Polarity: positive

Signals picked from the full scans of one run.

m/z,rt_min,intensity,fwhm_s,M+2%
411.358,16.39,8.6e1,37,-
273.165,16.39,8.1e1,9,-
630.589,16.39,7.9e1,4,-
686.555,16.39,7.8e1,4,-
367.312,16.39,6.6e1,6,-
563.510,16.40,1.1e2,5,-
366.318,16.40,1.1e2,47,-
450.399,16.40,1.0e2,21,-
597.507,16.40,7.2e1,4,-
921.693,16.40,6.9e1,6,-
525.516,16.40,6.5e1,6,-
368.308,16.40,6.5e1,12,-
103.958,16.40,5.3e1,55,-
934.719,16.40,4.8e1,8,-
223.991,16.40,3.8e1,3,-
751.521,16.40,3.7e1,3,-
461.377,16.40,1.2e2,24,-
603.536,16.40,1.1e2,5,-
452.403,16.40,1.1e2,8,-
473.368,16.40,1.0e2,10,-
513.418,16.40,9.9e1,7,-
575.518,16.40,9.8e1,7,-
425.376,16.40,9.0e1,29,-
505.437,16.40,8.6e1,3,-
429.319,16.40,6.7e1,13,-
926.643,16.40,6.7e1,7,-
890.681,16.40,6.1e1,8,-
426.395,16.40,5.9e1,7,-
608.608,16.41,1.1e2,5,-
535.483,16.41,1.0e2,5,-
517.434,16.41,9.6e1,4,-
507.462,16.41,8.7e1,5,-
481.432,16.41,8.6e1,4,-
504.451,16.41,7.7e1,5,-
448.385,16.41,7.4e1,14,-
526.526,16.41,7.2e1,5,-
419.339,16.41,6.1e1,5,-
672.531,16.41,6.0e1,5,-
434.366,16.41,5.8e1,3,-
398.375,16.41,4.8e1,5,-
630.596,16.42,8.1e1,4,-
569.471,16.42,7.2e1,7,-
698.615,16.42,6.9e1,6,-
703.549,16.42,6.1e1,4,-
669.571,16.42,5.2e1,7,-
215.125,16.42,3.3e1,7,-
622.620,16.43,1.1e2,28,-
634.615,16.43,9.4e1,6,-
567.561,16.43,8.4e1,11,-
582.593,16.43,8.1e1,7,-
882.635,16.43,8.1e1,6,-
354.293,16.43,7.0e1,15,-
663.489,16.43,6.3e1,5,-
349.286,16.43,5.2e1,6,-
431.331,16.43,4.3e1,3,-
384.357,16.43,4.2e1,10,-
685.548,16.44,1.2e2,8,-
491.422,16.44,1.1e2,3,-
628.538,16.44,1.0e2,4,-
480.438,16.44,1.0e2,8,-
656.567,16.44,1.0e2,13,-
598.511,16.44,7.9e1,3,-
518.461,16.44,7.7e1,21,-
581.575,16.44,7.5e1,6,-
846.651,16.44,7.4e1,6,-
640.572,16.44,7.2e1,5,-
897.595,16.44,5.5e1,5,-
497.479,16.44,5.3e1,10,-
378.304,16.44,4.6e1,5,-
403.299,16.44,4.5e1,8,-
182.969,16.44,3.5e1,3,-
554.560,16.45,1.1e2,13,-
494.453,16.45,1.0e2,6,-
543.440,16.45,1.0e2,9,-
520.474,16.45,1.0e2,11,-
495.461,16.45,7.6e1,5,-
439.398,16.45,7.3e1,4,-
676.668,16.45,6.3e1,4,-
567.460,16.45,5.7e1,5,-
610.193,16.45,4.3e1,10,-
688.529,16.45,3.6e1,4,-
519.457,16.46,1.0e2,22,-
436.385,16.46,1.0e2,19,-
449.380,16.46,9.3e1,5,-
437.383,16.46,8.9e1,6,-
517.443,16.46,8.8e1,7,-
664.659,16.46,7.7e1,9,-
747.565,16.46,6.5e1,4,-
412.382,16.46,6.2e1,14,-
313.237,16.46,5.4e1,7,-
707.494,16.46,5.3e1,3,-
461.284,16.46,3.8e1,3,-
545.466,16.46,9.0e1,4,-
607.584,16.46,8.8e1,10,-
521.479,16.46,8.4e1,7,-
408.360,16.46,8.3e1,59,-
650.649,16.46,7.9e1,11,-
657.562,16.46,7.1e1,14,-
624.633,16.46,6.9e1,7,-
382.341,16.46,4.6e1,7,-
847.655,16.46,4.4e1,5,-
685.540,16.47,1.1e2,7,-
616.468,16.47,9.5e1,5,-
802.625,16.47,9.2e1,6,-
730.476,16.47,9.1e1,3,-
646.621,16.47,8.5e1,11,-
422.370,16.47,8.5e1,22,-
530.449,16.47,7.4e1,5,-
457.358,16.47,4.7e1,4,-
406.345,16.47,4.6e1,3,-
686.664,16.47,4.3e1,3,-
883.642,16.47,3.8e1,3,-
352.306,16.47,3.7e1,7,-
432.354,16.47,3.7e1,11,-
568.573,16.48,1.2e2,7,-
605.552,16.48,1.1e2,3,-
632.604,16.48,1.0e2,8,-
551.518,16.48,9.4e1,3,-
467.415,16.48,9.2e1,4,-
501.406,16.48,8.5e1,9,-
673.579,16.48,7.5e1,4,-
488.406,16.48,7.4e1,8,-
539.533,16.48,6.6e1,9,-
742.641,16.48,6.1e1,4,-
409.357,16.48,5.6e1,14,-
399.320,16.48,5.5e1,5,-
405.317,16.48,4.4e1,5,-
349.292,16.48,3.8e1,6,-
195.122,16.48,3.5e1,13,-
527.537,16.48,3.3e1,6,-
571.472,16.49,1.2e2,15,-
549.493,16.49,1.0e2,4,-
809.556,16.49,9.5e1,7,-
794.578,16.49,8.7e1,6,-
478.423,16.49,8.6e1,16,-
544.465,16.49,7.9e1,13,-
584.481,16.49,7.9e1,6,-
509.481,16.49,7.8e1,5,-
680.629,16.49,5.7e1,3,-
426.398,16.49,5.5e1,15,-
413.382,16.49,4.4e1,3,-
659.538,16.50,1.0e2,4,-
490.428,16.50,7.1e1,6,-
644.489,16.50,5.6e1,6,-
579.473,16.50,5.6e1,4,-
763.542,16.50,3.5e1,6,-
574.517,16.51,1.1e2,8,-
618.597,16.51,1.1e2,6,-
423.352,16.51,1.0e2,10,-
483.418,16.51,9.5e1,5,-
703.564,16.51,8.8e1,10,-
558.487,16.51,8.7e1,6,-
644.598,16.51,7.8e1,4,-
765.522,16.51,7.5e1,5,-
791.607,16.51,4.5e1,15,-
579.567,16.51,8.6e1,6,-
439.392,16.51,8.0e1,10,-
377.304,16.51,7.7e1,5,-
434.373,16.51,5.8e1,15,-
654.591,16.51,5.7e1,4,-
639.543,16.51,5.0e1,6,-
291.254,16.51,4.9e1,15,-
380.329,16.52,1.0e2,5,-
557.457,16.52,1.0e2,22,-
493.441,16.52,9.8e1,14,-
750.553,16.52,8.1e1,4,-
712.620,16.52,7.2e1,8,-
102.092,16.52,5.0e1,3,-
733.563,16.52,3.6e1,5,-
182.966,16.52,3.0e1,8,-
546.489,16.53,9.7e1,7,-
503.423,16.53,9.3e1,7,-
616.574,16.53,9.2e1,9,-
758.596,16.53,9.1e1,10,-
523.496,16.53,9.1e1,11,-
415.305,16.53,7.4e1,9,-
476.417,16.53,7.1e1,4,-
488.392,16.53,6.9e1,3,-
706.520,16.53,6.6e1,4,-
470.455,16.53,5.4e1,4,-
674.523,16.53,4.8e1,6,-
688.674,16.53,4.4e1,7,-
729.582,16.53,3.4e1,5,-
449.376,16.54,9.4e1,9,-
487.384,16.54,9.2e1,2,-
443.336,16.54,8.5e1,13,-
599.502,16.54,8.5e1,10,-
555.463,16.54,7.5e1,5,-
397.342,16.54,6.9e1,3,-
382.335,16.54,5.0e1,5,-
322.294,16.54,3.8e1,13,-
724.629,16.54,3.7e1,6,-
714.582,16.55,1.1e2,5,-
542.428,16.55,1.1e2,3,-
509.470,16.55,1.0e2,17,-
648.629,16.55,9.7e1,10,-
560.504,16.55,9.1e1,2,-
467.429,16.55,7.9e1,5,-
707.509,16.55,7.6e1,5,-
721.498,16.55,6.5e1,6,-
655.564,16.55,6.0e1,3,-
539.433,16.55,4.8e1,6,-
636.630,16.56,8.6e1,5,-
474.388,16.56,6.0e1,4,-
633.608,16.56,5.9e1,5,-
649.542,16.56,4.3e1,5,-
628.544,16.56,1.2e2,7,-
553.546,16.56,8.2e1,7,-
436.382,16.56,8.1e1,7,-
595.588,16.56,7.3e1,5,-
502.419,16.56,6.2e1,6,-
619.593,16.56,6.0e1,3,-
677.665,16.56,5.5e1,9,-
697.577,16.56,5.4e1,8,-
229.141,16.56,3.3e1,9,-
646.614,16.57,1.0e2,7,-
577.539,16.57,9.2e1,2,-
543.436,16.57,9.0e1,4,-
616.459,16.57,8.9e1,4,-
429.311,16.57,6.8e1,5,-
581.583,16.57,6.5e1,6,-
371.278,16.57,6.1e1,4,-
460.372,16.57,6.0e1,5,-
767.520,16.57,4.2e1,6,-
684.221,16.57,3.7e1,5,-
620.606,16.58,1.2e2,18,-
496.453,16.58,1.1e2,4,-
589.529,16.58,9.5e1,10,-
677.471,16.58,7.6e1,7,-
671.554,16.58,7.5e1,4,-
706.518,16.58,6.0e1,4,-
511.403,16.58,5.2e1,10,-
682.589,16.58,4.3e1,4,-
659.541,16.59,1.2e2,7,-
735.459,16.59,1.1e2,4,-
506.463,16.59,9.4e1,4,-
685.562,16.59,8.2e1,4,-
435.362,16.59,7.7e1,3,-
596.609,16.59,7.1e1,10,-
644.608,16.59,6.3e1,7,-
500.402,16.59,5.5e1,7,-
726.640,16.59,5.3e1,7,-
663.464,16.59,5.2e1,7,-
432.345,16.59,3.7e1,6,-
541.548,16.59,3.7e1,7,-
324.326,16.59,3.6e1,3,-
702.694,16.59,3.6e1,6,-
587.484,16.60,1.2e2,7,-
548.515,16.60,1.1e2,5,-
521.470,16.60,9.7e1,6,-
508.481,16.60,9.1e1,4,-
505.444,16.60,8.9e1,22,-
515.421,16.60,8.3e1,5,-
674.639,16.60,6.7e1,6,-
393.312,16.60,6.2e1,4,-
609.616,16.60,6.1e1,5,-
747.579,16.60,5.5e1,10,-
637.539,16.60,5.4e1,5,-
832.630,16.60,5.2e1,4,-
457.359,16.60,5.1e1,7,-
834.619,16.60,3.7e1,4,-
541.444,16.61,7.5e1,11,-
555.460,16.61,7.5e1,4,-
699.589,16.61,6.4e1,6,-
504.446,16.61,6.2e1,6,-
690.671,16.61,5.6e1,9,-
291.248,16.61,4.3e1,5,-
465.408,16.62,1.0e2,12,-
477.410,16.62,9.2e1,12,-
660.641,16.62,7.5e1,6,-
567.453,16.62,6.0e1,4,-
381.322,16.62,5.4e1,7,-
756.664,16.62,4.2e1,5,-
475.398,16.62,8.7e1,10,-
523.481,16.62,8.6e1,6,-
583.490,16.62,8.3e1,8,-
668.202,16.62,7.3e1,3,-
439.386,16.62,7.1e1,8,-
678.683,16.62,5.2e1,6,-
729.596,16.62,4.6e1,3,-
717.578,16.62,3.9e1,7,-
555.562,16.62,3.8e1,3,-
679.444,16.62,3.7e1,6,-
513.418,16.63,9.5e1,11,-
501.399,16.63,7.7e1,6,-
687.579,16.63,6.2e1,6,-
345.246,16.63,3.8e1,5,-
617.469,16.64,1.0e2,11,-
541.456,16.64,9.5e1,6,-
313.234,16.64,6.3e1,13,-
660.504,16.64,6.1e1,5,-
553.436,16.64,5.4e1,6,-
626.533,16.65,1.2e2,7,-
603.529,16.65,1.1e2,4,-
520.475,16.65,1.1e2,3,-
537.504,16.65,1.0e2,15,-
510.496,16.65,1.0e2,8,-
451.394,16.65,9.6e1,16,-
616.566,16.65,9.1e1,6,-
559.475,16.65,9.0e1,14,-
627.531,16.65,8.8e1,16,-
464.413,16.65,8.5e1,33,-
425.373,16.65,8.3e1,4,-
422.365,16.65,7.4e1,5,-
698.595,16.65,7.4e1,5,-
540.547,16.65,7.3e1,4,-
623.527,16.65,6.5e1,7,-
711.608,16.65,5.2e1,5,-
789.624,16.65,4.5e1,3,-
583.602,16.65,4.1e1,8,-
352.296,16.65,3.9e1,6,-
495.448,16.66,1.0e2,6,-
648.633,16.66,8.3e1,7,-
703.568,16.66,7.7e1,6,-
644.596,16.66,7.6e1,11,-
790.604,16.66,5.3e1,5,-
688.536,16.66,5.1e1,2,-
587.499,16.67,1.2e2,11,-
643.553,16.67,8.6e1,4,-
526.536,16.67,6.4e1,3,-
793.587,16.67,5.4e1,6,-
363.300,16.67,3.6e1,9,-
472.387,16.67,3.5e1,4,-
723.600,16.67,3.1e1,5,-
481.432,16.67,1.1e2,11,-
504.434,16.67,9.3e1,7,-
451.401,16.67,9.0e1,7,-
593.584,16.67,7.6e1,5,-
697.589,16.67,5.6e1,3,-
377.290,16.67,5.5e1,4,-
760.579,16.67,3.9e1,5,-
543.441,16.68,9.4e1,6,-
605.571,16.68,8.0e1,2,-
638.638,16.68,8.0e1,3,-
488.404,16.68,6.6e1,3,-
663.635,16.68,6.2e1,4,-
716.573,16.68,5.7e1,5,-
658.645,16.68,4.6e1,7,-
695.580,16.68,3.9e1,3,-
436.382,16.69,1.2e2,7,-
261.149,16.69,1.0e2,3,-
397.336,16.69,7.9e1,8,-
650.652,16.69,7.8e1,7,-
599.515,16.69,7.6e1,5,-
805.578,16.69,6.7e1,4,-
457.350,16.69,5.7e1,8,-
562.522,16.70,1.2e2,2,-
415.298,16.70,9.6e1,10,-
419.357,16.70,7.9e1,6,-
501.401,16.70,7.6e1,4,-
653.560,16.70,6.5e1,4,-
672.525,16.70,6.0e1,5,-
426.393,16.70,5.9e1,8,-
511.403,16.70,5.6e1,6,-
511.501,16.70,4.5e1,5,-
759.604,16.70,3.5e1,4,-
586.488,16.71,1.2e2,4,-
465.414,16.71,9.4e1,5,-
533.373,16.71,6.6e1,3,-
407.340,16.71,6.2e1,7,-
610.633,16.71,5.6e1,5,-
837.616,16.71,3.7e1,3,-
182.191,16.71,3.6e1,18,-
783.586,16.72,1.1e2,5,-
636.621,16.72,1.0e2,3,-
664.658,16.72,8.3e1,3,-
467.427,16.72,8.1e1,5,-
476.407,16.72,7.1e1,15,-
470.462,16.72,4.7e1,6,-
730.695,16.72,3.4e1,3,-
370.325,16.72,3.3e1,5,-
534.486,16.73,1.0e2,6,-
475.393,16.73,9.5e1,3,-
560.506,16.73,9.0e1,6,-
544.459,16.73,8.4e1,4,-
526.525,16.73,6.9e1,7,-
714.586,16.73,6.4e1,3,-
533.364,16.73,6.2e1,4,-
402.296,16.73,5.4e1,13,-
369.317,16.73,5.2e1,6,-
349.293,16.73,5.1e1,17,-
102.091,16.73,4.7e1,10,-
416.305,16.73,3.8e1,6,-
739.621,16.73,3.4e1,6,-
574.531,16.73,1.2e2,12,-
557.457,16.73,1.1e2,15,-
437.375,16.73,1.1e2,11,-
621.584,16.73,9.4e1,6,-
462.398,16.73,7.0e1,26,-
381.323,16.73,5.8e1,5,-
382.330,16.73,4.3e1,7,-
459.351,16.74,9.1e1,14,-
380.319,16.74,8.4e1,5,-
692.686,16.74,6.0e1,5,-
749.560,16.74,5.9e1,6,-
526.537,16.74,5.7e1,8,-
747.559,16.74,4.3e1,3,-
635.633,16.74,4.1e1,3,-
661.644,16.74,4.0e1,4,-
927.263,16.74,3.2e1,5,-
